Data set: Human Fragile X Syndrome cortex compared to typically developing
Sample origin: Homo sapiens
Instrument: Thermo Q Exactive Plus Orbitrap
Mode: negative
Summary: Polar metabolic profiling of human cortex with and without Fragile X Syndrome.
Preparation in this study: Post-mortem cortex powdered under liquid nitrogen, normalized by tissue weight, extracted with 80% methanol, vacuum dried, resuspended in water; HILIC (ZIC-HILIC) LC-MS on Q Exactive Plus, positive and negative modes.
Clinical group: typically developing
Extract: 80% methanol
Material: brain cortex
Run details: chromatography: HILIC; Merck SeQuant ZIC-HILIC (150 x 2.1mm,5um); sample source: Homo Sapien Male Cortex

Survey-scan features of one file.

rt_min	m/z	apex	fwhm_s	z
8.40	249.055	8.0e5	24	-
8.40	109.040	5.1e5	6	-
8.40	167.043	4.8e5	16	-
8.40	365.135	4.4e5	20	1
8.42	131.045	1.0e6	16	-
8.42	116.071	1.0e6	11	-
8.42	102.055	9.3e5	6	-
8.42	177.028	6.0e5	6	-
8.42	271.004	4.9e5	18	-
8.42	204.051	4.3e5	16	-
8.43	682.129	4.4e5	26	1
8.45	175.015	4.3e5	11	-
8.47	300.040	1.1e6	13	-
8.47	78.958	5.4e5	6	-
8.47	174.016	5.3e5	10	-
8.50	359.043	5.5e6	10	1
8.50	94.979	2.3e6	24	-
8.50	106.040	1.5e6	9	-
8.50	358.047	1.4e6	10	-
8.52	175.024	7.2e7	16	1
8.52	124.006	4.2e7	20	1
8.52	115.002	3.5e6	14	1
8.52	87.007	1.9e6	14	-
8.52	79.956	1.2e6	17	-
8.54	93.033	1.4e6	11	-
8.54	249.022	6.0e5	14	-
8.59	78.958	1.5e6	4	-
8.59	112.039	9.1e5	7	-
8.59	350.073	9.0e5	11	-
8.59	76.969	8.3e5	24	-
8.61	112.051	1.6e6	6	-
8.61	176.044	1.4e6	7	-
8.61	174.032	9.1e5	8	-
8.61	104.034	4.8e5	6	-
8.64	431.091	2.6e6	23	1
8.66	78.958	1.9e6	4	-
8.66	254.078	5.2e5	30	-
8.68	174.032	1.5e6	11	-
8.68	96.968	1.1e6	11	-
8.71	116.070	1.1e6	11	-
8.71	157.122	9.9e5	44	-
8.71	272.089	8.2e5	23	1
8.71	382.101	4.7e5	27	-
8.73	114.018	6.1e6	10	-
8.73	115.002	2.9e6	6	-
8.73	174.052	4.7e5	7	-
8.73	174.025	4.2e5	7	-
8.73	174.057	4.1e5	10	-
8.74	306.077	3.0e7	24	1
8.75	106.040	1.0e6	6	-
8.75	174.027	7.2e5	14	-
8.78	130.086	1.8e6	14	-
8.78	96.968	1.2e6	6	-
8.78	104.034	1.2e6	8	-
8.80	112.039	2.1e6	13	-
8.80	174.032	2.0e6	8	-
8.83	174.046	2.0e6	27	-
8.83	521.133	7.6e5	13	1
8.83	173.967	6.7e5	10	-
8.83	168.027	5.9e5	27	-
8.85	88.039	9.7e6	10	-
8.85	78.958	2.7e6	8	-
8.87	214.048	2.9e7	21	1
8.87	182.058	1.1e6	25	-
8.87	110.984	8.8e5	27	-
8.87	244.059	4.9e5	25	-
8.90	174.040	3.9e8	27	1
8.90	146.045	6.2e7	25	1
8.90	130.050	2.8e7	25	1
8.90	128.034	1.2e7	27	1
8.90	102.055	9.2e6	27	-
8.90	114.018	7.7e6	20	-
8.90	156.029	4.7e6	25	-
8.90	115.002	3.5e6	11	-
8.90	175.037	1.6e6	25	-
8.90	96.968	1.4e6	13	-
8.90	89.042	4.3e5	28	-
8.92	112.039	2.7e6	8	-
8.92	74.023	1.2e6	20	-
8.97	174.034	2.9e6	14	-
8.97	174.032	2.4e6	18	-
8.97	131.053	1.8e6	10	-
8.97	174.050	1.1e6	27	-
8.97	454.171	4.9e5	12	1
8.97	386.062	5.8e5	13	-
8.99	89.023	1.0e7	20	-
8.99	130.086	2.0e6	83	-
8.99	116.070	9.8e5	13	-
8.99	174.017	7.8e5	13	-
8.99	174.061	5.1e5	4	-
8.99	174.025	4.9e5	7	-
8.99	109.039	4.1e5	6	-
8.99	174.057	4.1e5	10	-
9.01	131.081	2.1e6	18	1
9.01	173.966	6.0e5	10	-
9.04	174.087	1.0e6	18	-
9.04	300.049	5.2e5	27	1
9.06	93.033	1.2e6	4	-
9.07	239.115	1.7e7	17	1
9.13	132.029	2.4e7	21	1
9.13	426.022	1.9e6	23	-
9.13	343.020	1.1e6	13	1
9.13	76.969	7.3e5	31	-
9.13	411.129	6.9e5	13	1
9.13	116.070	6.2e5	6	-
9.13	346.055	6.1e5	20	-
9.16	171.006	1.4e7	20	1
9.16	117.018	5.3e6	7	-
9.18	133.032	1.0e6	10	-
9.18	428.027	5.4e5	19	-
9.18	487.100	4.8e5	17	-
9.23	112.050	9.8e5	9	-
9.23	76.969	8.0e5	9	-
9.23	112.039	8.0e5	16	-
9.23	298.070	6.3e5	19	-
9.25	89.023	7.3e6	7	-
9.25	273.038	4.9e6	17	1
9.25	606.075	2.3e6	26	1
9.25	116.070	7.3e5	4	-
9.25	613.140	6.1e5	20	-
9.25	261.038	5.0e5	17	1
9.25	274.105	4.9e5	17	-
9.27	323.029	7.8e5	19	-
9.30	230.114	7.8e5	16	-
9.30	118.021	4.7e5	11	-
9.32	73.028	1.2e6	14	1
9.35	117.018	1.0e7	17	-
9.35	94.979	2.3e6	22	-
9.37	147.029	3.6e6	16	1
9.37	78.958	1.4e6	7	-
9.37	106.040	1.3e6	6	-
9.37	129.018	1.1e6	17	1
9.37	116.071	6.6e5	4	-
9.37	107.035	5.4e5	4	-
9.42	258.038	1.3e6	17	-
9.44	239.016	6.9e5	17	-
9.44	191.019	4.8e5	27	1
9.47	135.029	1.1e6	17	1
9.47	112.050	9.1e5	9	-
9.49	96.968	1.1e7	6	-
9.49	347.040	1.0e6	20	-
9.49	102.055	8.5e5	12	-
9.49	116.071	7.2e5	7	-
9.49	269.091	6.6e5	20	-
9.50	229.012	6.3e5	15	1
9.56	96.968	3.7e7	6	-
9.56	78.958	2.6e7	6	-
9.56	140.011	3.9e6	17	1
9.59	133.013	6.6e5	4	-
9.61	245.114	5.0e5	20	-
9.62	237.989	7.1e5	13	-
9.64	78.958	4.0e7	6	1
9.64	93.033	1.2e6	35	-
9.66	102.055	8.5e5	11	-
9.66	115.002	5.4e5	6	-
9.71	512.823	1.6e6	16	-
9.71	314.906	4.5e5	24	-
9.71	316.869	4.0e5	17	-
9.73	96.968	7.0e7	11	1
9.73	194.946	3.1e7	23	1
9.73	176.935	3.1e7	23	1
9.73	414.846	5.1e6	16	1
9.73	158.924	3.2e6	24	-
9.73	116.071	7.8e5	13	-
9.73	216.928	6.4e5	29	-
9.76	89.023	7.3e6	13	-
9.76	292.924	2.3e6	24	-
9.80	93.033	1.2e6	13	-
9.83	78.958	4.3e7	9	-
9.83	221.060	9.0e6	18	1
9.83	319.037	7.9e5	21	1
9.83	231.098	7.8e5	20	1
9.83	134.016	7.6e5	9	-
9.85	116.070	6.6e5	7	-
9.87	112.050	1.1e6	44	1
9.87	157.122	8.6e5	43	-
9.87	102.055	8.3e5	6	-
9.90	93.033	1.2e6	7	-
9.92	133.013	2.1e7	20	-
9.92	115.002	2.7e6	17	1
9.92	261.029	6.9e5	17	1
9.93	445.053	8.3e5	17	-
9.95	334.880	1.1e6	26	1
9.95	87.007	5.0e5	4	-
9.95	505.989	4.6e5	24	-
9.95	333.059	8.8e6	16	1
9.97	125.023	4.2e5	9	-
9.97	254.913	2.2e6	7	-
9.99	236.903	2.1e6	7	-
9.99	560.141	7.6e5	9	1
10.00	289.033	2.8e6	10	1
10.02	321.064	2.3e6	10	-
10.02	272.000	1.5e6	11	1
10.02	93.033	1.2e6	10	-
10.02	565.048	6.1e5	11	1
10.02	320.067	5.6e5	10	-
10.02	171.006	4.0e5	14	-
10.02	285.019	1.2e6	9	1
10.02	300.979	4.1e5	9	1
10.04	174.946	3.2e6	11	-
10.04	102.055	8.2e5	9	1
10.06	277.033	6.9e6	10	1
10.06	401.060	5.4e6	27	1
10.09	179.055	4.5e7	17	1
10.09	161.045	3.8e6	17	1
10.09	94.979	1.7e6	30	-
10.09	115.003	1.5e6	7	-
10.09	87.007	9.6e5	13	-
10.09	203.067	6.7e5	10	1
10.09	132.029	6.6e5	16	-
10.09	395.064	6.0e5	17	1
10.09	366.109	1.3e6	10	-
10.11	367.105	5.2e6	8	1
10.11	146.045	2.3e6	20	1
10.11	189.051	1.7e6	17	-
10.11	359.120	1.7e6	10	1
10.11	125.023	6.4e5	16	-
10.13	128.034	3.0e6	27	1
10.13	303.098	4.5e5	14	-
10.16	78.958	6.5e6	9	-
10.16	184.985	6.8e5	30	-
10.16	303.084	7.4e7	24	1
10.16	285.073	4.8e7	23	1
10.16	306.113	7.1e5	17	1
10.18	135.029	3.1e6	24	-
10.18	93.033	1.3e6	11	-
10.18	96.008	9.9e5	10	-
10.18	406.183	5.7e5	14	1
10.18	226.035	5.5e5	20	1
10.25	152.985	1.2e6	17	1
10.25	102.055	7.8e5	9	1
10.28	116.071	5.7e5	17	-
10.28	362.051	2.4e6	18	1
10.30	89.023	6.3e6	10	-
10.33	425.081	1.8e6	23	1
10.35	102.055	7.8e5	6	-
10.35	151.037	7.5e5	20	-
10.37	607.175	2.3e6	19	1
10.37	78.958	1.9e6	7	-
10.37	96.008	7.1e5	7	-
10.37	76.969	6.9e5	10	-
10.37	130.032	6.3e5	21	-
10.38	563.114	6.5e5	21	1
10.38	489.077	5.7e5	17	1
10.40	443.017	6.1e5	25	1
10.40	325.065	4.4e5	23	1
10.44	106.040	1.3e6	6	-
10.44	125.023	5.8e5	7	-
10.44	107.035	4.1e5	4	-
10.47	205.035	3.4e6	33	-
10.49	76.969	7.1e5	4	-
10.49	275.089	6.5e5	26	1
10.52	89.023	6.4e6	19	-
10.56	112.050	8.2e5	6	-
10.56	76.969	7.0e5	6	-
10.57	241.012	5.3e5	16	1
10.59	116.071	5.7e5	4	-
10.59	271.057	9.6e5	13	1
10.61	174.040	1.3e6	6	1
10.61	289.068	1.2e6	14	1
10.61	260.078	6.5e5	12	1
10.64	89.023	5.8e6	4	-
10.64	112.050	1.0e6	4	-
10.64	116.071	6.9e5	6	1
10.66	94.979	2.0e6	52	-
10.66	102.055	8.2e5	99	1
10.66	88.039	4.6e5	38	-
10.68	259.023	2.8e6	20	1
10.78	112.050	9.6e5	12	-
10.78	116.070	5.8e5	19	-
10.81	89.023	5.7e6	6	-
10.81	236.023	1.3e6	15	1
10.81	611.145	1.2e6	19	1
10.88	89.023	5.7e6	12	-
10.88	112.051	7.2e5	6	-
10.90	261.073	4.9e5	17	1
10.93	247.057	8.4e5	16	-
10.93	229.046	5.9e5	17	1
10.98	96.959	1.9e6	7	-
11.02	106.040	7.8e5	19	1
11.05	89.023	4.6e6	7	-
11.10	442.017	1.4e6	20	-
11.17	96.959	6.7e6	6	-
11.17	174.937	4.3e5	22	-
11.19	191.019	1.2e7	25	1
11.19	111.008	1.5e6	23	-
11.19	194.927	6.3e5	13	-
11.22	96.959	6.8e6	6	-
11.22	216.909	4.4e5	15	-
11.27	138.970	1.4e6	19	1
11.29	96.959	5.9e6	9	-
11.29	94.979	2.4e6	16	-
11.29	130.086	9.6e5	10	-
11.29	78.958	8.0e5	4	-
11.29	106.040	7.3e5	6	-
11.34	89.023	4.9e6	25	-
11.34	205.035	3.0e6	19	1
11.37	112.050	7.3e5	57	-
11.37	116.070	4.9e5	90	-
11.44	78.958	7.8e5	16	-
11.44	432.126	4.8e5	16	1
11.49	130.086	9.5e5	6	-
11.51	216.135	4.4e5	20	-
11.58	306.077	8.9e5	73	-
11.58	76.969	7.5e5	67	-
11.61	131.081	4.2e5	19	-
11.66	89.023	4.5e6	6	-
11.70	89.023	4.2e6	9	-
11.73	96.968	8.1e5	20	-
11.75	78.958	6.9e5	6	-
11.83	106.040	1.1e6	15	-
11.83	107.035	4.0e5	31	-
11.85	130.086	9.4e5	13	-
11.97	130.086	8.2e5	6	-
12.04	237.007	1.5e6	16	1
12.04	78.958	6.1e5	19	-
12.04	129.018	5.8e5	19	1
12.07	89.023	4.1e6	9	-
12.07	106.040	7.2e5	6	-
12.17	78.958	5.5e5	4	-
12.24	96.968	6.2e5	16	-
12.26	130.086	7.9e5	4	-
12.29	78.958	5.3e5	9	-
12.34	94.979	2.1e6	55	-
12.43	78.958	4.7e5	12	-
12.51	230.151	2.9e6	23	1
12.51	106.040	1.0e6	6	1
12.60	321.066	1.9e6	16	-
12.60	303.055	1.5e6	16	-
12.63	89.023	4.3e6	29	-
12.63	110.024	1.1e6	19	-
12.63	112.050	6.6e5	7	-
12.63	102.055	6.3e5	38	-
12.63	128.034	5.6e5	29	1
12.63	216.051	4.3e5	16	1
12.63	116.070	4.0e5	13	1
12.63	342.044	8.4e5	19	1
12.65	320.062	1.5e7	16	-
12.65	302.052	1.2e7	16	-
12.65	145.097	3.8e6	26	-
12.65	240.051	3.3e6	16	1
12.65	130.086	8.6e5	23	-
12.65	284.041	4.0e5	16	1
12.84	112.050	6.7e5	17	-
12.87	106.040	1.2e6	6	1
12.87	107.035	4.3e5	15	-
12.89	78.958	4.2e5	15	-
12.96	131.081	8.5e5	6	-
12.96	116.070	4.0e5	22	-
12.99	76.969	8.0e5	76	-
13.01	94.979	2.2e6	26	-
13.09	89.023	4.1e6	4	-
13.21	173.104	8.5e6	25	1
13.21	131.081	3.0e6	23	-
13.21	94.979	2.2e6	12	-
13.21	369.198	7.0e5	19	1
13.23	195.086	4.2e5	32	-
13.25	106.040	1.7e6	6	1
13.25	76.969	8.4e5	57	-
13.25	109.039	4.0e5	9	-
13.33	154.946	1.0e6	159	-
13.33	258.157	9.8e5	29	1
13.37	96.968	4.1e5	4	-
13.50	106.040	1.6e6	7	-
13.50	107.035	6.1e5	7	-
13.50	109.039	4.0e5	7	-
13.52	94.979	2.2e6	23	-
13.52	130.086	8.0e5	42	-
13.76	89.023	3.7e6	7	-
13.76	94.979	2.2e6	6	-
13.76	112.050	6.9e5	60	-
13.76	102.055	6.3e5	73	-
13.79	106.040	7.1e5	4	-
13.91	94.979	2.1e6	25	-
14.05	89.023	3.1e6	9	-
14.08	112.936	5.2e5	19	-
14.10	106.040	1.2e6	4	-
14.23	106.040	1.5e6	6	-
14.23	107.035	6.6e5	7	-
14.23	109.039	4.4e5	7	1
14.32	89.023	3.0e6	7	-
14.32	106.040	9.8e5	4	-
14.32	112.050	4.8e5	6	-
14.37	94.979	2.1e6	48	-
14.44	112.050	6.3e5	9	-
14.47	106.040	7.8e5	6	-
14.54	106.040	8.8e5	7	-
14.57	89.023	3.3e6	15	-
14.57	102.055	4.8e5	12	-
14.64	89.023	3.2e6	6	-
14.64	130.086	6.7e5	57	-
14.64	112.050	6.1e5	31	-
14.64	102.055	5.6e5	20	-
14.74	89.023	3.3e6	9	-
15.00	102.055	5.2e5	19	-
15.10	94.979	2.0e6	12	-
15.15	106.040	7.4e5	10	-
15.20	112.050	5.0e5	7	-
15.25	89.023	3.2e6	10	-
15.35	112.050	5.3e5	6	-
